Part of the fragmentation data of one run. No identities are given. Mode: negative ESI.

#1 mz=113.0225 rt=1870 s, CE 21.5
68.9942:100 59.0487:3

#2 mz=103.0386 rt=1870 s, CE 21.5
57.0331:100 59.0486:23 103.0385:18

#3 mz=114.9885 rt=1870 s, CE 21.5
99.9243:100 68.9942:63 97.9299:18 114.9884:10 71.0123:5 67.9468:4

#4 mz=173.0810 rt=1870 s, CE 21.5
173.0811:100 111.0800:57 112.9843:9 78.9532:7 156.8934:5 51.0284:5 50.9699:5 59.0123:5

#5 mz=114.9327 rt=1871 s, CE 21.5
114.9326:100 68.9942:32 99.9243:26 97.9298:10 71.0122:3 73.0103:2

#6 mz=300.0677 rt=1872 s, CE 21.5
112.9842:100 255.9287:22 187.9411:12 211.9393:11 243.9284:9 231.9322:7 254.9199:6 263.8892:5 163.8399:5 261.8911:4 136.8900:4 134.8932:4

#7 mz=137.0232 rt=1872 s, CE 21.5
137.0229:100 93.0331:99 93.0441:56 99.9246:19 93.9305:17

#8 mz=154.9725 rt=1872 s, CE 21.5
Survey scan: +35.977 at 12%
112.9842:100 60.9856:24 68.9942:15 58.9899:9 111.0434:5 111.0797:4 154.9732:3 88.0747:3 130.9047:3 55.9853:2

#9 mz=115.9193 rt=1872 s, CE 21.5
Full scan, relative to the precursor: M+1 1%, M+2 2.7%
115.9193:100 99.9243:13

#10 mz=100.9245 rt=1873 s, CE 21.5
100.9320:100 100.9244:51 100.9445:39 99.9243:32

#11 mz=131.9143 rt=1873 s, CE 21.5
115.9193:100 99.9242:14 100.9322:7 81.9307:3 66.0527:2

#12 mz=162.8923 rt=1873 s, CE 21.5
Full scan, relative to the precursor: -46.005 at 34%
162.8924:100 101.9227:10 119.0488:4 118.9908:4 54.9997:3 78.0126:2

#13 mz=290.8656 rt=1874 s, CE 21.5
258.8756:100 164.8881:10 290.8658:3

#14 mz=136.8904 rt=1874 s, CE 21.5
136.8904:100 69.8948:10 69.8905:6 93.0330:5 93.0442:4

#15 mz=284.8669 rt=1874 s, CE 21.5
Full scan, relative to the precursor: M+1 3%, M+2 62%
252.8769:100 158.8895:11 112.9842:11 284.8663:4 58.8875:1 279.3322:1 268.8553:1

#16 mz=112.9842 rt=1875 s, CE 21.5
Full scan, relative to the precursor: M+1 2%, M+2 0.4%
68.9942:100 112.9842:10 59.0487:2

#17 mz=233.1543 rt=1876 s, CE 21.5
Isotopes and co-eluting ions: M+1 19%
233.1544:100 138.9988:31 201.9400:15 200.9394:14 112.9842:10 188.9409:6 159.8928:6 157.8842:4 137.0027:2 158.8835:2 158.8933:2 83.0488:2 144.9518:2 201.8810:1 80.9872:1

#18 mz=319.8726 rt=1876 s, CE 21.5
160.8410:100 225.7982:76 225.8856:69 319.8727:44 243.8086:32 261.7748:12 153.8676:7 134.8934:7 112.9838:6 225.8648:5 162.8377:5 240.8541:4 183.8973:3 284.0887:3 89.9548:3

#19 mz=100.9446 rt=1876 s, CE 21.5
100.9445:100 71.8840:2

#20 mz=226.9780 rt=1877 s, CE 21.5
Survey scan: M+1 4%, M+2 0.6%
112.9842:100 68.9942:7

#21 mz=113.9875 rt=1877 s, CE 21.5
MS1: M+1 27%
68.9942:100 69.9976:92 70.0489:24 113.9875:19 97.9298:13 59.0486:5 57.0331:3

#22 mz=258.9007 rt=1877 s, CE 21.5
200.8581:100 164.8880:28 99.9242:4 226.8088:3 258.9033:3 92.9062:2 153.9595:2 53.0031:1

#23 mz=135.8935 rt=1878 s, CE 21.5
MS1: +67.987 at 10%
135.8934:100 70.1521:40 54.0994:4 86.0202:4 50.5469:4 52.7400:4 69.6971:4 97.4175:4 72.5812:4 108.1968:4 60.7838:3 86.6375:3

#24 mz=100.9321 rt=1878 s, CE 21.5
100.9319:100 69.8775:9 85.0251:1

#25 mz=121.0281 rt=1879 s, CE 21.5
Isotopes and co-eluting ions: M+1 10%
121.0281:100 70.9682:15 70.9716:4

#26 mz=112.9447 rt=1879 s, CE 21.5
68.9942:100 59.0487:2 70.9274:1 57.0331:1

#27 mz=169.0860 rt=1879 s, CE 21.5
125.0958:100 169.0857:40 71.0488:8 134.8639:7 125.0595:5

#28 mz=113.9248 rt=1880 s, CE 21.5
68.9942:100 69.9975:81 113.9248:67 97.9300:9 59.0487:5 57.0330:4

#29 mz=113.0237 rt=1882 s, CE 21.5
68.9942:100 59.0487:2 70.9314:1

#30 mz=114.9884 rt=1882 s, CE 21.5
99.9243:100 68.9942:49 97.9299:18 114.9888:9 71.0122:4

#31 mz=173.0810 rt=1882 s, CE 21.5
173.0809:100 111.0801:53 112.9840:10 129.8777:7 76.9577:5 78.9529:5 141.8704:5 50.9901:4 59.0123:4

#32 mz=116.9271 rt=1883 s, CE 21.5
116.9271:100 99.9242:9 70.9112:1 100.9243:1

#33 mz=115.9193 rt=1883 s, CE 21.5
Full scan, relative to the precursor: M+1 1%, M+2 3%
115.9193:100 99.9243:14

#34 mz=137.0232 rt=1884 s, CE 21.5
93.0332:100 93.0444:75 137.0231:58 87.1081:19

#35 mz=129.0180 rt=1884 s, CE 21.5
85.0280:100 129.0173:67 97.8964:48

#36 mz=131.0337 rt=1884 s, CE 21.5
113.9247:100 99.9241:58 87.0437:50 85.0644:17 131.0340:13

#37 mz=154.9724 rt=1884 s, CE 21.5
112.9842:100 60.9856:30 68.9942:17 58.9898:12 111.0439:6 111.0800:3 149.8315:2 105.1021:2 102.8935:2

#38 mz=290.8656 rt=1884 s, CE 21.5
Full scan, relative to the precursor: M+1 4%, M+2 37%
258.8756:100 164.8880:10 290.8663:3 112.9840:1

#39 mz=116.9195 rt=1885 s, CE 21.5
99.9243:100 69.8947:15 100.9245:7 73.0279:6

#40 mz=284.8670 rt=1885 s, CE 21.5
252.8770:100 158.8896:9 112.9840:9 284.8677:4 89.9509:1 248.8299:1 107.0997:1 120.1381:1 217.8309:1

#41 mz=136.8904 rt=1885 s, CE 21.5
136.8904:100 93.0330:5 93.0442:5

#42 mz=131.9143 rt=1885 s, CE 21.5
115.9193:100 71.0245:11 99.9241:10 100.9323:6 81.8910:2 99.9190:2

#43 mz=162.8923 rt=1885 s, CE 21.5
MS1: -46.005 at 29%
162.8925:100 101.9227:9 119.0487:6 118.9916:5 99.9246:4

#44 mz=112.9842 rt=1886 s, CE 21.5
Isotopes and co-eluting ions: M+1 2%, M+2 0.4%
68.9942:100 112.9842:10 59.0487:2 71.0581:1

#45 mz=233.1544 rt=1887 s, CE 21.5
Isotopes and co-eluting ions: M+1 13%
233.1542:100 138.9986:25 200.9394:15 201.9399:14 112.9842:8 188.9409:4 159.8926:3 158.8930:3 201.8799:3 157.8835:2 137.0029:2 139.8935:2 196.8074:2 113.0647:1 96.9210:1

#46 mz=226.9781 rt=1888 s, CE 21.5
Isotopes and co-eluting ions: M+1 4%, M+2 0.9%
112.9842:100 68.9942:8

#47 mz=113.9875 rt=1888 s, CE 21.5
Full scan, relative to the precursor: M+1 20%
68.9942:100 69.9975:83 70.0479:20 113.9874:15 97.9297:7 70.0522:6 57.0330:6 59.0486:5 66.9886:2

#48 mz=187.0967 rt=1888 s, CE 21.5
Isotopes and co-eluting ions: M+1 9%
187.0967:100 125.0958:48 159.8927:22 158.8919:20 143.8976:19 142.8972:16 115.9195:5 83.0481:4 143.1070:3

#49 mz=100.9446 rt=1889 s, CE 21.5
100.9320:100 100.9244:52 100.9445:34 99.9243:33 101.0226:1

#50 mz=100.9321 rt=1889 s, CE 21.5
100.9319:100 59.9842:1 60.0878:1

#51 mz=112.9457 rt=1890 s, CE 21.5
68.9942:100 59.0487:2

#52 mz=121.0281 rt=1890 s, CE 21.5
121.0281:100 70.9265:18 119.0407:3 58.9110:3

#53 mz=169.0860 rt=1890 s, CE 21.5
125.0957:100 169.0861:30 71.0487:9 134.8938:9 141.0914:5 142.9925:5 63.0512:5

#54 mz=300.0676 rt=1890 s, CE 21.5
112.9842:100 255.9294:20 243.9288:12 211.9384:10 187.9403:9 263.8883:7 231.9312:6 68.9942:6 254.9193:6 118.9231:5 183.9086:4

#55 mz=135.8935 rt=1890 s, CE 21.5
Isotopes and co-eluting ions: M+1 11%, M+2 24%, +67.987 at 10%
135.8935:100 70.5166:19 70.5209:15 110.9288:5 60.5052:4 115.7818:4 84.2995:4 56.7341:4

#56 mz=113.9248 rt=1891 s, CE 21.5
68.9942:100 69.9976:89 113.9248:67 97.9297:8 59.0486:4 57.0332:3

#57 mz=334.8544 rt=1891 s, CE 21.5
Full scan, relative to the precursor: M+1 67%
244.8228:100 243.8183:7 160.8915:4 105.9925:2 50.9617:2 175.0887:2 101.9590:2 265.0583:2 96.0096:2 62.9639:2

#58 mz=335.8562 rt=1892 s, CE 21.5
245.8238:100 70.8575:22 244.8200:13 161.8931:5 74.3760:3 100.6291:3 149.3818:3 99.4677:3 54.7823:3

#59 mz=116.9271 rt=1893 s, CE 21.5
116.9271:100 99.9243:9 100.9244:1 70.9689:1

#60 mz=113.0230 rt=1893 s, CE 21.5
68.9942:100 59.0487:2

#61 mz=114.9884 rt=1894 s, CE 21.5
99.9243:100 68.9942:54 97.9299:17 114.9885:4

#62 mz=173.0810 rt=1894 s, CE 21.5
173.0811:100 111.0800:56 155.8860:6

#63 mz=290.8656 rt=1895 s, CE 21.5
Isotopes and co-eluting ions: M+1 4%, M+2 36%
258.8756:100 164.8879:11 290.8654:3

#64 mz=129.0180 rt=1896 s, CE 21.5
69.8150:100 69.8107:42 85.0278:21 129.0183:17 97.2655:13 64.3718:12 61.5922:11 127.3824:11 93.5001:11 71.5960:10

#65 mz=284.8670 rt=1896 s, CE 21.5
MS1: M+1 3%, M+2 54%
252.8769:100 158.8893:11 112.9842:9 284.8677:3 252.8380:2 246.7771:1 190.8440:1

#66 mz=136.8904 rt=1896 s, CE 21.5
136.8904:100 93.0330:5 93.0442:4 118.1568:1 96.9118:1

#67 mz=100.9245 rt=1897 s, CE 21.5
100.9243:100 63.9635:2

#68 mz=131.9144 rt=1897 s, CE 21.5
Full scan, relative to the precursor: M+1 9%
115.9193:100 99.9244:12 100.9321:6 72.8963:2 114.8790:2

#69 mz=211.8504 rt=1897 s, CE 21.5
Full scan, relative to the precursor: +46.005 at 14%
179.8583:100 180.8582:41 118.9228:22 211.8481:17 176.8802:2 94.0881:2 82.1009:2 72.0661:1 106.9065:1

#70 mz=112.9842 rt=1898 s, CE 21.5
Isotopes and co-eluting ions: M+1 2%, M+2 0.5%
68.9942:100 112.9842:11 71.0565:2 59.0488:2

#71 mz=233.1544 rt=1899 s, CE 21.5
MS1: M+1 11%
233.1544:100 138.9987:29 69.8823:21 200.9394:18 201.9400:17 112.9841:10 159.8926:5 157.8845:5 201.8796:4 188.9404:4 158.8843:3 83.0486:3 139.8940:2 137.0033:2 176.9412:2 189.9405:2 83.0283:2 56.0186:2

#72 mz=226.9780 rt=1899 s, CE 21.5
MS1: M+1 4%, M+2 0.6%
112.9841:100 68.9942:7 158.9735:1

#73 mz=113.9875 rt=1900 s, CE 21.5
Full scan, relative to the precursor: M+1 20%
68.9942:100 69.9976:85 113.9876:22 97.9298:12 59.0486:5 52.0624:3

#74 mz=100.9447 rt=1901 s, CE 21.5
100.9445:100 78.9302:3

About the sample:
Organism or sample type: Solanum lycopersicum
MS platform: Thermo Q Exactive Plus Orbitrap
Strain: Moneymaker
Extract: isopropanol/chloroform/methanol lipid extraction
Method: C30 reversed phase, negative mode
Material: roots
Treatment: hypoxia (48 h waterlogging)
Sample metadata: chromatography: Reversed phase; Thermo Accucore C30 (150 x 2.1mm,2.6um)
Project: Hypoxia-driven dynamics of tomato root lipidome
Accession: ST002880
